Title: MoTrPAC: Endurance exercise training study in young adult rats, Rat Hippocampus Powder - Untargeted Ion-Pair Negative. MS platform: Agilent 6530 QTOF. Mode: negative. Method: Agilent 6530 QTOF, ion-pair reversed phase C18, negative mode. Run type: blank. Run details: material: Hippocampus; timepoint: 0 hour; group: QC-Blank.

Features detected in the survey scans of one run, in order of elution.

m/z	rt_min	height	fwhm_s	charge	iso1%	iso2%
694.909	5.01	1.0e3	13	-	-	-
598.957	5.01	9.0e2	53	-	-	-
550.889	5.01	8.6e2	12	-	-	-
614.920	5.01	8.4e2	25	-	-	-
863.860	5.01	8.2e2	7	-	-	-
553.942	5.01	7.0e2	10	-	-	-
838.881	5.01	5.9e2	14	-	-	-
504.999	5.01	5.7e2	10	-	-	-
744.915	5.03	1.1e3	19	-	-	-
652.926	5.03	8.9e2	6	-	-	-
736.915	5.03	8.5e2	8	-	-	-
142.991	5.03	8.0e2	9	-	-	-
613.924	5.03	7.9e2	26	-	-	-
781.857	5.03	7.5e2	9	-	-	-
517.965	5.03	7.4e2	14	-	-	-
745.869	5.03	7.2e2	19	-	-	-
531.979	5.03	7.0e2	19	-	-	-
1080.942	5.04	1.1e3	23	-	-	-
736.843	5.04	1.1e3	7	-	-	-
199.850	5.04	1.0e3	13	-	-	-
711.871	5.04	6.9e2	17	-	-	-
603.908	5.04	6.3e2	6	-	-	-
557.972	5.04	5.7e2	8	-	-	-
574.952	5.06	1.2e3	14	-	-	-
732.927	5.06	1.0e3	24	-	-	-
966.774	5.06	7.2e2	8	-	-	-
716.932	5.06	6.3e2	12	-	-	-
447.921	5.08	1.1e3	49	-	-	-
784.858	5.08	8.0e2	14	-	-	-
537.997	5.08	7.9e2	12	-	-	-
804.829	5.08	7.8e2	5	-	-	-
720.975	5.08	7.1e2	14	-	-	-
640.957	5.08	6.8e2	13	-	-	-
662.983	5.08	6.6e2	18	-	-	-
849.908	5.08	6.1e2	8	-	-	-
882.873	5.08	5.8e2	12	-	-	-
596.955	5.08	5.5e2	7	-	-	-
573.967	5.09	1.2e3	27	-	-	-
667.864	5.09	8.4e2	13	-	-	-
562.986	5.09	7.6e2	10	-	-	-
745.923	5.09	6.2e2	16	-	-	-
605.910	5.11	1.4e3	83	-	-	-
669.938	5.11	9.9e2	50	-	-	-
869.765	5.11	8.0e2	8	-	-	-
1052.945	5.11	7.8e2	13	-	-	-
530.924	5.11	7.5e2	11	-	-	-
714.956	5.13	7.7e2	18	-	-	-
631.890	5.13	7.1e2	5	-	-	-
730.902	5.13	6.7e2	9	-	-	-
833.867	5.13	5.8e2	11	-	-	-
629.879	5.14	7.4e2	24	-	-	-
688.909	5.14	6.5e2	18	-	-	-
756.947	5.14	6.4e2	7	-	-	-
765.826	5.14	5.5e2	8	-	-	-
611.924	5.16	1.3e3	71	-	-	-
811.899	5.16	8.9e2	15	-	-	-
576.943	5.16	8.3e2	10	-	-	-
629.927	5.16	7.5e2	8	-	-	-
702.913	5.16	7.4e2	6	-	-	-
784.913	5.16	6.6e2	5	-	-	-
216.855	5.18	9.4e2	21	-	-	-
694.912	5.18	8.5e2	13	-	-	-
612.914	5.18	7.9e2	8	-	-	-
538.996	5.18	7.8e2	13	-	-	-
517.966	5.18	7.1e2	7	-	-	-
554.971	5.18	6.3e2	10	-	-	-
890.843	5.18	6.0e2	6	-	-	-
693.925	5.19	9.9e2	31	-	-	-
692.917	5.19	9.2e2	22	-	-	-
751.935	5.19	9.1e2	19	-	-	-
711.924	5.19	9.0e2	32	-	-	-
754.854	5.19	8.4e2	7	-	-	-
829.856	5.19	6.6e2	10	-	-	-
1122.957	5.19	6.4e2	11	-	-	-
662.922	5.19	5.9e2	8	-	-	-
435.966	5.21	1.6e3	13	-	-	-
580.986	5.21	1.1e3	38	-	-	-
690.916	5.21	8.4e2	20	-	-	-
531.918	5.23	1.4e3	18	-	-	-
141.017	5.23	1.1e3	52	-	-	-
613.911	5.23	1.0e3	12	-	-	-
592.938	5.23	9.8e2	24	-	-	-
966.000	5.23	8.7e2	59	-	-	-
695.916	5.23	7.0e2	12	-	-	-
653.915	5.23	6.6e2	16	-	-	-
893.900	5.23	6.1e2	23	-	-	-
422.996	5.23	5.4e2	7	-	-	-
607.907	5.24	1.1e3	16	-	-	-
608.912	5.24	9.9e2	17	-	-	-
689.905	5.24	9.5e2	12	-	-	-
747.858	5.24	8.4e2	6	-	-	-
735.919	5.24	7.4e2	17	-	-	-
553.942	5.24	7.3e2	18	-	-	-
606.911	5.24	6.8e2	11	-	-	-
730.853	5.26	6.7e2	8	-	-	-
680.959	5.26	6.3e2	27	-	-	-
675.953	5.28	1.1e3	55	-	-	-
729.903	5.28	8.7e2	19	-	-	-
631.954	5.28	7.8e2	30	-	-	-
682.961	5.28	6.8e2	6	-	-	-
491.965	5.28	6.5e2	7	-	-	-
1052.946	5.29	9.8e2	24	-	-	-
132.924	5.29	9.8e2	11	-	-	-
576.935	5.29	9.3e2	31	-	-	-
632.958	5.29	8.5e2	15	-	-	-
574.964	5.29	8.5e2	8	-	-	-
750.936	5.29	8.3e2	19	-	-	-
562.985	5.29	7.5e2	8	-	-	-
793.923	5.29	6.7e2	16	-	-	-
868.911	5.29	6.0e2	7	-	-	-
668.935	5.31	1.3e3	40	-	-	-
199.852	5.31	1.1e3	6	-	-	-
771.899	5.31	1.0e3	17	-	-	-
654.923	5.31	9.7e2	15	-	-	-
673.946	5.31	7.8e2	9	-	-	-
702.845	5.31	7.5e2	11	-	-	-
532.916	5.31	6.4e2	7	-	-	-
705.880	5.33	1.0e3	13	-	-	-
618.934	5.34	5.5e2	8	-	-	-
586.938	5.36	1.2e3	9	-	-	-
787.889	5.36	8.0e2	23	-	-	-
727.905	5.36	6.0e2	7	-	-	-
638.880	5.36	5.9e2	14	-	-	-
756.891	5.36	5.9e2	9	-	-	-
574.945	5.38	1.0e3	13	-	-	-
655.970	5.38	7.7e2	7	-	-	-
517.966	5.38	7.4e2	12	-	-	-
537.999	5.38	6.4e2	14	-	-	-
769.917	5.38	6.4e2	8	-	-	-
708.862	5.39	6.3e2	10	-	-	-
518.954	5.39	6.2e2	7	-	-	-
723.820	5.39	5.9e2	7	-	-	-
862.792	5.39	5.8e2	10	-	-	-
847.888	5.39	5.8e2	14	-	-	-
707.937	5.41	6.6e2	15	-	-	-
796.807	5.41	6.1e2	7	-	-	-
846.881	5.41	5.8e2	5	-	-	-
824.876	5.41	5.7e2	12	-	-	-
744.923	5.43	1.0e3	21	-	-	-
905.852	5.43	8.3e2	21	-	-	-
833.858	5.43	6.7e2	11	-	-	-
698.924	5.44	1.3e3	8	-	-	-
299.005	5.44	1.1e3	9	-	-	-
704.910	5.44	1.0e3	30	-	-	-
821.863	5.44	8.9e2	8	-	-	-
491.967	5.46	7.0e2	10	-	-	-
347.946	5.46	6.7e2	9	-	-	-
516.954	5.48	1.1e3	28	-	-	-
615.961	5.48	7.7e2	7	-	-	-
729.905	5.49	7.3e2	8	-	-	-
861.808	5.49	5.7e2	7	-	-	-
498.986	5.51	1.0e3	10	-	-	-
710.917	5.51	6.8e2	6	-	-	-
834.899	5.51	5.6e2	8	-	-	-
497.982	5.53	8.1e2	30	-	-	-
610.907	5.53	7.6e2	7	-	-	-
607.898	5.53	7.5e2	7	-	-	-
662.990	5.53	5.6e2	7	-	-	-
527.926	5.54	9.9e2	14	-	-	-
716.932	5.54	8.6e2	9	-	-	-
504.934	5.54	8.4e2	40	-	-	-
905.866	5.54	6.4e2	8	-	-	-
710.876	5.56	7.8e2	11	-	-	-
749.924	5.56	6.9e2	6	-	-	-
653.909	5.56	6.9e2	13	-	-	-
374.992	5.56	6.6e2	13	-	-	-
696.832	5.58	7.5e2	16	-	-	-
638.969	5.58	6.1e2	8	-	-	-
769.907	5.58	5.9e2	8	-	-	-
665.857	5.59	8.0e2	10	-	-	-
592.944	5.59	7.8e2	8	-	-	-
574.945	5.59	7.4e2	7	-	-	-
562.887	5.59	7.3e2	9	-	-	-
664.898	5.59	6.7e2	9	-	-	-
844.899	5.59	6.5e2	6	-	-	-
572.934	5.59	5.5e2	11	-	-	-
159.940	5.61	1.7e3	8	-	-	-
655.968	5.61	7.0e2	14	-	-	-
724.942	5.61	6.3e2	8	-	-	-
291.989	5.63	1.4e3	60	-	-	-
59.015	5.63	1.2e3	11	-	-	-
485.031	5.64	1.1e3	9	-	-	-
689.885	5.64	6.1e2	11	-	-	-
608.912	5.64	6.0e2	9	-	-	-
635.941	5.64	5.5e2	13	-	-	-
134.895	5.68	1.2e3	36	-	-	-
1033.987	5.68	6.4e2	10	-	-	-
782.868	5.68	6.3e2	11	-	-	-
505.001	5.69	7.3e2	16	-	-	-
680.892	5.71	8.0e2	6	-	-	-
531.921	5.73	9.0e2	13	-	-	-
710.920	5.73	7.5e2	11	-	-	-
786.909	5.73	7.5e2	18	-	-	-
735.913	5.73	6.2e2	6	-	-	-
824.858	5.73	5.4e2	6	-	-	-
622.904	5.74	7.9e2	14	-	-	-
860.830	5.74	7.3e2	17	-	-	-
789.874	5.74	6.0e2	8	-	-	-
628.918	5.78	7.2e2	14	-	-	-
586.938	5.78	6.9e2	9	-	-	-
